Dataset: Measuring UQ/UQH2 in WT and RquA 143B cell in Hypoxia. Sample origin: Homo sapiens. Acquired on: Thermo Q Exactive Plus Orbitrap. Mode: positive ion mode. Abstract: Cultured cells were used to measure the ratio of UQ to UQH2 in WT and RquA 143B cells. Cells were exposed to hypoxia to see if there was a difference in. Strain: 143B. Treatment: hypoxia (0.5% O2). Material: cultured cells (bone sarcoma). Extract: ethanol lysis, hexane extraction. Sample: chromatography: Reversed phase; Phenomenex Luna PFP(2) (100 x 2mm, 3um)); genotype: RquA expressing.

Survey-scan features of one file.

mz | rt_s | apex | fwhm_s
776.630 | 441 | 5.9e4 | 1
803.680 | 441 | 3.6e4 | 9
776.651 | 442 | 6.4e4 | 3
800.645 | 442 | 5.7e4 | 1
799.635 | 442 | 4.1e4 | 3
870.705 | 443 | 3.8e4 | 2
824.644 | 444 | 4.5e4 | 7
638.618 | 444 | 4.0e4 | 4
896.875 | 444 | 3.6e4 | 3
800.645 | 444 | 6.2e4 | 3
896.895 | 444 | 3.6e4 | 7
824.645 | 446 | 4.8e4 | 2
799.635 | 447 | 4.2e4 | 1
824.668 | 448 | 5.7e4 | 2
799.656 | 449 | 4.9e4 | 6
891.694 | 449 | 3.8e4 | 32
848.671 | 449 | 3.8e4 | 75
849.692 | 449 | 3.6e4 | 21
803.680 | 450 | 3.8e4 | 15
824.645 | 451 | 5.2e4 | 10
852.703 | 451 | 3.6e4 | 9
799.635 | 452 | 4.1e4 | 2
800.642 | 453 | 6.3e4 | 3
638.618 | 454 | 4.2e4 | 19
616.643 | 454 | 1.5e5 | 42
799.657 | 455 | 5.2e4 | 8
800.644 | 456 | 6.4e4 | 3
826.550 | 456 | 5.8e4 | 27
617.645 | 456 | 5.3e4 | 32
617.637 | 456 | 3.7e4 | 3
816.651 | 458 | 6.4e4 | 39
909.788 | 458 | 7.4e4 | 9
800.626 | 458 | 5.5e4 | 1
816.637 | 459 | 5.1e4 | 2
788.897 | 459 | 5.1e4 | 9
925.760 | 460 | 4.4e4 | 10
799.634 | 460 | 4.2e4 | 1
800.625 | 461 | 6.0e4 | 1
824.670 | 461 | 5.3e4 | 1
800.644 | 462 | 6.0e4 | 3
